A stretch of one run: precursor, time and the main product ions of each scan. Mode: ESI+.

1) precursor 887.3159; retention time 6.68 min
```
(462.246,3)
(459.188,2)
(458.184,15)
(457.188,24)
(456.186,68)
(455.193,27)
(454.188,100)
(452.172,1)
(450.276,2)
(448.242,1)
(447.246,4)
(446.245,11)
(440.175,2)
(439.175,2)
(438.176,3)
(436.179,7)
(293.123,1)
(265.112,2)
```

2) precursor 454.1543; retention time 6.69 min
```
(438.174,100)
(437.179,38)
(436.177,85)
(352.164,20)
(263.114,22)
```

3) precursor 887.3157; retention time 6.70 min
```
(459.186,2)
(458.184,9)
(457.268,1)
(457.187,14)
(456.186,65)
(455.190,26)
(454.188,100)
(450.278,1)
(446.244,2)
(444.231,1)
(439.172,1)
(438.173,5)
(437.176,3)
(436.177,7)
(265.115,1)
(264.119,1)
(263.117,1)
(196.049,1)
```

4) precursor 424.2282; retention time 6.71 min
```
(422.302,15)
(422.144,40)
(394.233,26)
(393.239,48)
(392.236,100)
(391.226,16)
(390.216,27)
(368.283,14)
(338.148,27)
(310.152,18)
(214.099,16)
(199.067,19)
(198.087,19)
(197.071,54)
(196.089,37)
(161.096,27)
(133.102,19)
(131.050,19)
```

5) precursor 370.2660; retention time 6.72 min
```
(354.295,6)
(354.235,9)
(353.287,31)
(353.249,5)
(352.284,100)
(352.240,39)
(330.164,5)
(315.222,5)
(284.196,5)
(278.247,10)
(209.191,10)
(154.123,14)
(154.085,7)
(145.108,10)
(144.102,36)
(142.085,12)
(137.096,5)
(121.062,5)
```

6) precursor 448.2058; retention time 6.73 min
```
(446.340,9)
(446.243,100)
(445.166,6)
(410.269,7)
(392.278,8)
(342.205,7)
(341.201,7)
(325.226,5)
(323.238,5)
(323.195,7)
(313.728,6)
(313.216,8)
(305.726,5)
(304.717,5)
(304.237,8)
(239.238,7)
(237.129,5)
(181.134,6)
```

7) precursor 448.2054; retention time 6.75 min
```
(446.304,8)
(446.242,100)
(410.265,6)
(399.156,5)
(393.287,5)
(392.271,7)
(372.159,6)
(341.195,5)
(332.246,6)
(307.220,6)
(300.682,5)
(294.136,5)
(292.116,6)
(254.155,5)
(235.142,5)
(190.064,6)
(141.980,6)
(111.118,5)
```

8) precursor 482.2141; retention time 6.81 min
```
(480.330,26)
(480.275,100)
(464.238,36)
(443.230,26)
(433.157,34)
(403.163,27)
(322.126,26)
(318.136,40)
(297.077,27)
(275.116,28)
(231.093,25)
(196.088,25)
(189.037,25)
(164.068,26)
(136.041,24)
(122.034,41)
(118.030,27)
(95.101,27)
```

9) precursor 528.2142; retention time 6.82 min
```
(526.315,100)
(512.362,17)
(498.838,22)
(483.286,16)
(467.287,19)
(457.187,31)
(450.194,16)
(402.135,20)
(386.190,16)
(240.125,18)
(206.131,22)
(205.122,36)
(182.051,19)
(171.099,16)
(163.079,23)
(124.075,17)
(95.068,16)
(78.057,19)
```

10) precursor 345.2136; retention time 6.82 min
```
(343.223,82)
(310.226,57)
(308.117,71)
(307.251,63)
(285.149,59)
(281.075,57)
(263.181,66)
(257.186,57)
(217.085,74)
(209.047,59)
(204.979,57)
(193.157,56)
(182.086,57)
(159.114,100)
(151.116,97)
(148.016,69)
(136.117,77)
(132.095,57)
```

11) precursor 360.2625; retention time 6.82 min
```
(330.264,6)
(329.266,29)
(328.262,100)
(327.206,5)
(235.139,5)
(229.157,4)
(218.154,7)
(214.064,4)
(208.107,5)
(207.178,5)
(200.086,6)
(159.122,5)
(153.057,4)
(130.063,4)
(122.097,9)
(109.123,5)
(106.074,4)
(105.070,17)
```

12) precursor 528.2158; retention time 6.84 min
```
(526.309,55)
(526.242,18)
(511.336,16)
(508.328,19)
(467.283,15)
(458.186,25)
(457.195,28)
(439.231,21)
(434.665,15)
(359.185,18)
(334.069,20)
(329.694,15)
(307.147,16)
(245.123,16)
(238.028,16)
(206.125,23)
(205.123,100)
(182.097,16)
```

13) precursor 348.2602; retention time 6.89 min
```
(346.244,100)
(345.243,19)
(325.126,11)
(317.168,10)
(312.234,10)
(309.201,22)
(224.099,13)
(223.095,10)
(221.155,12)
(205.019,11)
(188.011,13)
(182.094,10)
(168.074,11)
(166.006,10)
(160.135,11)
(159.116,11)
(156.906,13)
(151.102,11)
```

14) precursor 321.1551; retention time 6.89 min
```
(319.225,100)
(319.154,66)
(280.192,71)
(278.209,51)
(273.193,47)
(207.175,62)
(204.105,48)
(191.125,52)
(169.101,47)
(168.081,65)
(167.179,52)
(162.122,49)
(160.132,48)
(149.008,47)
(148.116,46)
(128.072,48)
(123.120,45)
(94.072,52)
```

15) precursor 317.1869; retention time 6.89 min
```
(315.227,17)
(315.165,100)
(277.217,11)
(245.156,11)
(225.086,9)
(221.081,10)
(185.047,12)
(168.112,11)
(163.147,14)
(154.065,10)
(147.115,10)
(137.061,9)
(135.119,12)
(132.997,12)
(125.060,10)
(119.093,11)
(117.066,9)
(91.065,11)
```

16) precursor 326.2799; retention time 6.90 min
```
(324.263,5)
(318.129,5)
(295.282,28)
(294.279,100)
(286.311,5)
(282.245,18)
(278.091,5)
(264.229,5)
(254.241,7)
(212.203,5)
(184.166,5)
(177.169,5)
(170.185,5)
(170.146,5)
(139.109,5)
(123.124,6)
(123.080,5)
(119.080,5)
```

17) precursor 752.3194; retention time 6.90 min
```
(750.395,4)
(458.180,7)
(457.189,13)
(456.186,60)
(455.195,25)
(454.189,100)
(439.181,5)
(438.170,6)
(437.187,4)
(436.177,10)
(350.264,4)
(322.184,8)
(321.178,39)
(318.241,9)
(294.132,4)
(277.833,4)
(265.109,4)
(263.130,7)
```

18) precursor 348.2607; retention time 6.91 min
```
(346.245,100)
(345.239,38)
(329.297,9)
(316.163,9)
(314.216,10)
(310.226,9)
(309.204,15)
(240.015,10)
(236.082,9)
(235.041,16)
(223.094,13)
(222.132,9)
(190.973,8)
(149.134,15)
(145.107,11)
(142.968,9)
(140.000,9)
(122.108,9)
```

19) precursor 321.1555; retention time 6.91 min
```
(319.224,100)
(319.184,27)
(318.179,41)
(315.173,25)
(294.272,23)
(287.148,24)
(260.223,40)
(245.200,25)
(245.152,24)
(237.154,28)
(215.146,26)
(207.176,56)
(197.047,25)
(155.087,22)
(153.062,31)
(147.079,23)
(125.061,31)
(112.971,46)
```

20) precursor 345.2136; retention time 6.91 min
```
(343.269,52)
(343.229,68)
(329.755,52)
(316.679,53)
(299.183,57)
(258.237,56)
(251.179,74)
(245.174,53)
(228.054,52)
(210.124,57)
(189.136,61)
(183.064,60)
(168.080,100)
(167.072,64)
(158.939,62)
(154.102,57)
(135.115,59)
(120.096,61)
```

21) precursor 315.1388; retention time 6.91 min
```
(312.266,73)
(277.218,76)
(263.242,67)
(249.220,65)
(247.128,72)
(242.087,84)
(229.125,72)
(221.119,77)
(221.066,92)
(207.066,65)
(189.095,67)
(162.069,71)
(153.052,64)
(137.029,75)
(119.019,71)
(111.042,69)
(110.972,73)
(107.085,100)
```

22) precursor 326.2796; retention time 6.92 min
```
(296.283,7)
(295.284,32)
(294.279,100)
(282.242,35)
(264.234,6)
(254.249,9)
(219.217,6)
(208.185,8)
(189.167,6)
(186.222,6)
(179.185,7)
(160.034,6)
(156.142,7)
(140.146,6)
(138.137,6)
(123.120,6)
(119.083,7)
(107.088,7)
```

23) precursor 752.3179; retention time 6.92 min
```
(459.189,6)
(458.183,8)
(457.190,21)
(456.186,74)
(455.192,26)
(454.188,100)
(439.176,5)
(438.177,14)
(437.183,9)
(436.173,9)
(339.861,5)
(322.184,11)
(321.181,51)
(318.206,6)
(317.214,7)
(202.016,5)
(168.084,5)
(159.123,6)
```

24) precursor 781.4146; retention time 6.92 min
```
(458.185,18)
(457.189,21)
(456.186,75)
(455.192,28)
(454.188,92)
(438.181,13)
(436.178,9)
(354.277,3)
(353.266,7)
(352.277,4)
(351.270,22)
(350.267,93)
(349.291,33)
(349.175,3)
(348.288,100)
(345.237,6)
(265.116,4)
(263.114,5)
```

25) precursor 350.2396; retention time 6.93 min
```
(348.287,100)
(348.185,5)
(347.248,6)
(309.221,5)
(307.237,6)
(299.193,5)
(267.231,5)
(260.207,5)
(258.976,6)
(228.890,6)
(184.143,6)
(168.078,6)
(165.087,6)
(155.988,5)
(153.052,5)
(142.122,5)
(130.076,5)
(129.073,5)
```

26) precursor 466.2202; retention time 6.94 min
```
(464.277,100)
(463.769,21)
(463.305,37)
(463.251,49)
(434.241,25)
(424.233,22)
(423.237,20)
(366.233,21)
(365.141,35)
(315.144,24)
(314.139,20)
(302.146,23)
(274.141,39)
(217.067,21)
(205.076,30)
(204.066,20)
(157.093,22)
(73.940,23)
```

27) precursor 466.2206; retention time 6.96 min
```
(464.276,100)
(464.235,29)
(463.298,10)
(463.248,11)
(448.239,12)
(434.228,11)
(345.181,10)
(291.104,13)
(274.142,15)
(273.132,27)
(272.118,11)
(258.113,9)
(224.092,10)
(205.069,27)
(188.111,10)
(185.097,10)
(178.982,12)
(106.027,20)
```

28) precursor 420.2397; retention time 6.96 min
```
(418.193,48)
(417.192,34)
(360.251,96)
(345.239,48)
(341.215,30)
(338.289,29)
(257.142,38)
(256.144,44)
(255.133,100)
(254.193,28)
(254.140,53)
(237.126,26)
(155.042,26)
(151.114,26)
(145.041,40)
(143.042,28)
(139.086,30)
(119.085,42)
```

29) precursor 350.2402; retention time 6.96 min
```
(348.287,100)
(339.156,24)
(314.124,23)
(309.186,22)
(291.279,24)
(289.222,27)
(260.133,27)
(252.179,18)
(240.196,18)
(237.113,22)
(209.190,22)
(206.111,21)
(206.080,23)
(190.135,20)
(176.116,20)
(168.078,25)
(133.105,27)
(93.092,21)
```

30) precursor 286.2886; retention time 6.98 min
```
(284.330,100)
(284.233,26)
(248.001,18)
(244.125,17)
(241.070,21)
(240.792,20)
(237.222,16)
(219.215,17)
(212.130,22)
(204.896,19)
(199.169,36)
(195.183,22)
(155.973,16)
(153.131,21)
(152.069,20)
(139.109,18)
(95.093,19)
(70.009,18)
```

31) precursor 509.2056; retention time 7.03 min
```
(507.333,56)
(507.286,33)
(481.215,46)
(448.259,33)
(433.273,30)
(317.210,27)
(304.100,34)
(289.073,33)
(275.043,42)
(208.026,30)
(207.023,100)
(192.030,36)
(191.154,41)
(182.182,26)
(168.107,26)
(137.096,30)
(125.130,40)
(115.113,54)
```

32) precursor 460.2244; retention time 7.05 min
```
(458.390,33)
(458.306,59)
(458.184,33)
(457.300,100)
(414.309,27)
(381.057,29)
(348.196,28)
(342.197,29)
(322.122,31)
(318.228,27)
(297.092,58)
(278.187,28)
(223.111,32)
(174.134,27)
(172.045,29)
(151.082,28)
(150.127,29)
(145.104,28)
```

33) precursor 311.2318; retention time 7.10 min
```
(309.202,100)
(309.122,49)
(299.675,38)
(297.702,32)
(295.232,29)
(279.231,34)
(264.160,31)
(217.199,39)
(198.118,41)
(183.070,27)
(164.969,42)
(131.088,34)
(107.089,34)
```

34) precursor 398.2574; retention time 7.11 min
```
(396.273,18)
(356.283,10)
(341.210,16)
(339.269,27)
(338.743,8)
(338.268,100)
(265.229,8)
(264.229,13)
(256.160,12)
(255.152,24)
(239.109,9)
(195.174,19)
(190.092,8)
(176.109,8)
(167.143,9)
(154.130,7)
(145.105,11)
(144.101,18)
```

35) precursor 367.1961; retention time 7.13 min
```
(365.264,77)
(365.194,56)
(365.154,50)
(365.126,53)
(349.203,49)
(345.207,45)
(329.166,41)
(319.230,49)
(311.253,100)
(299.186,55)
(297.180,48)
(288.245,49)
(254.132,42)
(227.141,48)
(226.123,50)
(207.118,58)
(160.122,57)
(136.117,47)
```

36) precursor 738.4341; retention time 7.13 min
```
(423.281,2)
(422.280,3)
(421.275,23)
(420.272,100)
(419.253,1)
(418.250,3)
(361.253,3)
(360.252,13)
(338.267,3)
(311.256,1)
(308.748,2)
(308.250,1)
```

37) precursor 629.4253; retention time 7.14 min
```
(556.412,3)
(476.177,2)
(374.213,3)
(345.237,8)
(343.210,5)
(342.213,23)
(341.209,100)
(339.194,2)
(319.216,2)
(312.259,9)
(312.174,1)
(311.254,27)
(309.203,2)
(286.161,2)
(206.783,2)
(171.123,2)
(164.982,2)
(113.982,1)
```

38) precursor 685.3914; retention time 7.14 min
```
(683.420,3)
(664.247,2)
(537.365,2)
(370.345,2)
(369.230,4)
(368.228,28)
(367.225,100)
(365.274,2)
(345.236,4)
(342.211,9)
(341.208,29)
(339.187,3)
(311.249,2)
(308.246,2)
(299.196,2)
(201.135,2)
(201.087,3)
(181.083,3)
```

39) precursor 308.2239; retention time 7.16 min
```
(290.276,32)
(289.273,100)
(273.143,31)
(271.193,62)
(254.187,37)
(253.193,53)
(251.308,36)
(218.070,30)
(202.137,32)
(201.130,47)
(183.134,40)
(180.112,29)
(173.121,36)
(166.023,28)
(165.094,28)
(164.110,29)
(134.107,32)
(125.096,30)
```

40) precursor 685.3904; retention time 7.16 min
```
(683.422,4)
(511.843,3)
(399.245,3)
(398.972,3)
(397.234,3)
(395.194,4)
(369.233,6)
(368.226,25)
(367.223,100)
(365.138,6)
(354.262,4)
(342.209,8)
(341.207,31)
(319.229,5)
(313.144,4)
(223.114,3)
(217.137,3)
(163.078,3)
```

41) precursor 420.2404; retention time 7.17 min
```
(418.239,4)
(389.201,4)
(361.252,11)
(360.251,23)
(345.232,4)
(343.219,6)
(342.209,38)
(341.209,100)
(339.194,5)
(335.061,4)
(308.252,4)
(295.200,5)
(246.737,4)
(227.078,4)
(183.053,5)
(166.089,5)
(144.102,7)
(142.083,6)
```

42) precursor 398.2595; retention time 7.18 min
```
(395.202,7)
(342.211,9)
(341.210,31)
(340.282,6)
(339.271,28)
(338.347,7)
(338.268,100)
(328.380,6)
(319.164,6)
(317.203,7)
(272.098,7)
(257.129,7)
(255.148,6)
(221.103,6)
(196.174,7)
(195.173,11)
(189.165,6)
(144.102,18)
```

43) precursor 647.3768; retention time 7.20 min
```
(544.258,8)
(523.795,8)
(495.130,10)
(417.291,8)
(379.924,9)
(361.170,9)
(342.214,47)
(341.209,100)
(333.236,8)
(331.223,15)
(330.211,22)
(329.207,58)
(328.200,10)
(327.199,20)
(276.167,9)
(189.133,8)
(165.125,9)
(145.097,8)
```

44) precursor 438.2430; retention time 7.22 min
```
(409.264,14)
(408.247,45)
(407.257,17)
(406.251,100)
(386.266,11)
(296.145,9)
(229.197,9)
(214.099,19)
(202.080,12)
(200.083,18)
(198.076,12)
(197.072,18)
(183.059,23)
(182.077,14)
(169.044,8)
(147.077,12)
(135.084,9)
(134.114,8)
```

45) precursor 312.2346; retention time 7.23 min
```
(310.209,90)
(281.145,67)
(232.210,100)
(229.074,71)
(203.180,76)
(200.199,67)
(158.966,67)
(145.100,76)
(130.088,67)
(120.037,69)
(105.070,85)
```

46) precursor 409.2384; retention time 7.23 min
```
(407.301,51)
(407.188,68)
(406.331,71)
(406.294,100)
(394.286,51)
(391.187,56)
(341.210,96)
(341.160,53)
(339.158,70)
(333.247,59)
(331.227,75)
(331.100,51)
(220.091,68)
(195.114,57)
(194.004,51)
(177.924,51)
(145.104,71)
(121.099,49)
```

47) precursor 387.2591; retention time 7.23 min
```
(385.190,11)
(370.285,25)
(369.276,100)
(357.271,24)
(311.253,9)
(285.183,11)
(245.150,14)
(231.214,9)
(231.135,16)
(193.126,13)
(179.182,10)
(179.106,15)
(171.120,10)
(158.068,10)
(149.063,11)
(145.102,15)
(136.123,11)
(125.161,11)
```

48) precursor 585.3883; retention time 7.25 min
```
(583.352,76)
(583.300,100)
(582.293,78)
(557.272,70)
(550.333,57)
(533.383,58)
(523.996,56)
(449.190,58)
(366.142,51)
(341.201,51)
(331.912,66)
(321.167,53)
(320.226,53)
(285.190,67)
(248.017,54)
(226.950,56)
(177.092,61)
(167.077,63)
```

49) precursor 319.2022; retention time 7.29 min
```
(317.212,100)
(317.096,3)
(304.221,3)
(258.832,3)
(256.163,3)
(208.113,3)
(189.088,4)
(181.082,3)
(175.070,3)
(167.067,3)
(155.069,7)
(149.100,4)
(146.107,3)
(131.086,3)
(125.059,6)
(121.099,3)
(107.889,3)
(91.053,3)
```

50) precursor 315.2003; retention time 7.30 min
```
(307.087,80)
(285.186,72)
(258.096,74)
(253.749,80)
(251.217,84)
(250.152,74)
(239.075,72)
(232.923,77)
(228.162,100)
(221.115,82)
(208.110,80)
(189.094,75)
(179.110,77)
(167.066,84)
(135.123,98)
(125.057,82)
(117.070,75)
(109.101,97)
```

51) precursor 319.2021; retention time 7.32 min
```
(317.211,100)
(317.164,4)
(316.162,3)
(304.228,3)
(209.127,5)
(165.171,3)
(163.147,5)
(161.096,3)
(156.099,4)
(154.061,4)
(145.103,4)
(141.045,3)
(139.042,5)
(137.091,4)
(135.076,3)
(133.100,3)
(125.058,9)
(117.076,3)
```

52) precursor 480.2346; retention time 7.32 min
```
(478.359,77)
(478.280,82)
(454.306,69)
(373.976,90)
(339.139,89)
(330.164,74)
(328.153,94)
(315.190,77)
(303.205,69)
(287.152,73)
(259.120,73)
(258.112,69)
(247.134,100)
(246.103,73)
(246.072,79)
(232.101,82)
(135.082,82)
(126.037,69)
```

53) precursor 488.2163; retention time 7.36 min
```
(482.353,55)
(481.859,57)
(472.386,52)
(470.205,50)
(450.219,50)
(431.170,50)
(406.282,51)
(331.234,55)
(323.670,69)
(269.153,64)
(225.092,74)
(198.128,55)
(187.124,67)
(173.077,62)
(172.095,55)
(171.115,57)
(146.097,100)
(119.080,50)
```

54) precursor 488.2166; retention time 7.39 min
```
(485.287,100)
(475.300,55)
(473.320,65)
(452.365,53)
(445.288,59)
(402.781,53)
(377.210,62)
(360.736,53)
(277.010,51)
(275.919,62)
(275.060,51)
(214.151,54)
(210.060,100)
(192.103,88)
(180.014,55)
(177.113,52)
(161.907,50)
(161.063,55)
```

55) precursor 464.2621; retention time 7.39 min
```
(462.261,25)
(461.280,19)
(436.248,47)
(435.247,36)
(434.246,100)
(422.489,22)
(382.772,17)
(331.223,16)
(324.103,18)
(253.159,17)
(238.214,21)
(230.072,22)
(228.079,51)
(208.914,17)
(197.041,30)
(192.107,17)
(179.028,23)
(177.100,17)
```

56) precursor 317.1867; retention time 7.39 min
```
(315.225,100)
(315.162,32)
(315.117,30)
(306.665,28)
(245.220,29)
(207.106,30)
(204.108,45)
(203.146,35)
(190.124,28)
(188.116,27)
(167.068,27)
(161.090,26)
(155.066,31)
(154.065,31)
(135.086,31)
(125.059,51)
(119.084,28)
(107.047,34)
```

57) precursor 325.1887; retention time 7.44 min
```
(307.267,52)
(303.296,52)
(297.177,58)
(279.091,69)
(263.211,51)
(251.192,51)
(233.228,77)
(231.877,50)
(223.103,54)
(215.125,59)
(203.217,57)
(195.109,59)
(150.098,59)
(137.059,100)
(128.944,49)
(126.118,59)
(121.104,54)
(97.065,54)
```

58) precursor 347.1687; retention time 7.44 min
```
(345.246,100)
(345.073,38)
(336.203,49)
(315.166,46)
(287.085,34)
(278.112,40)
(268.237,35)
(245.224,38)
(233.160,51)
(229.131,52)
(220.177,36)
(189.081,34)
(183.062,42)
(168.084,35)
(153.013,35)
(135.114,45)
(126.078,40)
(113.096,35)
```

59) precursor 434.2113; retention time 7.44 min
```
(432.297,87)
(431.105,73)
(414.181,52)
(396.997,61)
(395.330,56)
(374.257,49)
(373.207,62)
(359.239,49)
(345.271,53)
(299.152,56)
(293.188,65)
(253.971,48)
(229.068,100)
(186.143,52)
(171.068,70)
(142.084,60)
(133.084,48)
(121.060,61)
```

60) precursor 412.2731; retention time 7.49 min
```
(410.267,2)
(354.285,7)
(353.289,30)
(352.285,100)
(334.232,2)
(323.195,4)
(279.247,2)
(245.105,2)
(227.200,5)
(210.195,3)
(209.188,7)
(191.175,5)
(160.122,2)
(145.103,3)
(144.103,19)
(126.138,2)
(125.099,3)
(111.083,3)
```

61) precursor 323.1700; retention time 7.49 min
```
(321.295,73)
(321.238,55)
(321.153,52)
(320.251,55)
(309.715,58)
(307.267,100)
(295.187,53)
(294.245,55)
(285.284,69)
(280.232,49)
(279.171,49)
(219.174,60)
(210.926,75)
(183.121,60)
(175.104,48)
(152.069,55)
(108.060,67)
```

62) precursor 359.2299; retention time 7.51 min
```
(357.291,15)
(357.204,100)
(335.187,15)
(317.196,17)
(274.928,15)
(223.132,15)
(208.136,13)
(207.095,16)
(195.102,14)
(179.071,13)
(177.126,15)
(171.117,13)
(153.043,21)
(145.100,32)
(141.077,18)
(125.060,20)
(121.104,20)
(111.046,15)
```

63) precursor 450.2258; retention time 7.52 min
```
(447.269,21)
(420.265,28)
(412.288,21)
(411.490,14)
(411.377,14)
(411.284,100)
(383.769,14)
(352.281,14)
(305.287,15)
(289.093,12)
(282.177,14)
(258.164,12)
(240.104,14)
(230.035,14)
(223.106,15)
(197.069,15)
(161.100,17)
(129.069,13)
```

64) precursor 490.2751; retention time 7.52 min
```
(488.369,23)
(487.354,27)
(452.810,22)
(434.290,100)
(412.308,27)
(411.290,37)
(374.260,26)
(353.289,35)
(352.283,28)
(289.930,29)
(280.151,52)
(237.109,47)
(199.140,25)
(187.092,21)
(183.100,34)
(176.106,23)
(160.969,22)
(144.104,21)
```

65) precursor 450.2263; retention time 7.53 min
```
(448.278,19)
(447.268,21)
(428.288,12)
(420.273,28)
(413.302,11)
(412.289,72)
(411.286,100)
(406.286,12)
(402.274,12)
(401.285,11)
(399.768,12)
(393.204,11)
(371.257,12)
(354.675,12)
(287.098,21)
(197.077,22)
(153.064,12)
(111.118,11)
```

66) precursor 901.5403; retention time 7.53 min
```
(493.318,2)
(492.316,11)
(492.249,3)
(491.317,28)
(490.313,100)
(488.251,5)
(466.347,2)
(450.258,2)
(436.293,4)
(435.290,8)
(434.288,23)
(374.271,2)
(341.160,3)
(336.179,2)
(281.164,4)
(280.149,3)
(230.129,2)
(176.068,5)
```

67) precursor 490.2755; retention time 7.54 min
```
(487.365,26)
(435.284,47)
(434.284,100)
(412.310,22)
(411.289,22)
(374.270,58)
(363.258,22)
(352.284,42)
(341.189,25)
(340.154,24)
(323.195,27)
(280.148,43)
(270.313,24)
(216.127,25)
(199.097,24)
(183.095,30)
(171.094,29)
(163.076,22)
```

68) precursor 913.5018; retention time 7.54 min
```
(847.591,3)
(846.586,9)
(845.578,13)
(505.285,4)
(504.280,3)
(503.277,11)
(502.276,22)
(468.248,2)
(443.159,2)
(437.847,2)
(436.291,10)
(435.289,38)
(434.287,100)
(375.301,2)
(374.260,7)
(299.864,2)
(209.195,2)
(133.061,2)
```

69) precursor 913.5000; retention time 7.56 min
```
(847.582,3)
(846.589,7)
(845.580,10)
(504.283,2)
(503.277,10)
(502.275,24)
(499.221,1)
(453.307,1)
(437.295,2)
(436.296,4)
(435.290,31)
(434.287,100)
(412.306,1)
(375.272,2)
(374.266,5)
(353.283,2)
(352.285,2)
(216.172,1)
```

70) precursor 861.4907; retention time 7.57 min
```
(453.263,4)
(452.263,11)
(451.264,24)
(450.349,1)
(450.263,100)
(447.270,1)
(435.288,1)
(434.289,5)
```

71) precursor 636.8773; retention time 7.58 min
```
(523.305,10)
(510.273,9)
(451.255,12)
(450.253,20)
(434.289,11)
(432.279,13)
(431.781,25)
(431.280,43)
(381.269,8)
(380.765,12)
(380.263,43)
(372.261,18)
(371.762,58)
(371.258,100)
(371.138,6)
(357.240,13)
(353.289,12)
(352.285,44)
```

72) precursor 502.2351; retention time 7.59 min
```
(436.294,5)
(435.291,23)
(434.945,3)
(434.287,100)
(418.412,2)
(414.259,2)
(412.299,4)
(386.236,3)
(380.236,2)
(376.272,2)
(375.274,4)
(374.268,16)
(352.281,8)
(323.203,3)
(318.176,3)
(315.690,3)
(161.134,3)
(144.101,5)
```

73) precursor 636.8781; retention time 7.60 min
```
(510.270,7)
(468.258,6)
(451.258,10)
(450.251,29)
(436.283,5)
(434.285,18)
(432.284,14)
(431.780,36)
(431.277,61)
(381.267,11)
(380.766,16)
(380.264,27)
(372.781,5)
(372.257,14)
(371.757,46)
(371.257,100)
(353.284,10)
(352.285,28)
```

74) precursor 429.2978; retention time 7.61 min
```
(401.767,37)
(401.270,80)
(380.758,22)
(380.263,27)
(380.209,28)
(374.294,15)
(374.265,27)
(372.259,14)
(371.867,13)
(371.760,73)
(371.256,100)
(362.198,15)
(353.285,21)
(352.283,90)
(346.204,14)
(209.192,13)
(144.101,22)
(138.023,30)
```

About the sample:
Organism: Cyanobacteria
Mass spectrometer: maXis
Preparation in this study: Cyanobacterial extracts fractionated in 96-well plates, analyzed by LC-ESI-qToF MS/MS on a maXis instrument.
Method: LC-ESI-qToF MS/MS, maXis
Title: Cyanobacteria
MassIVE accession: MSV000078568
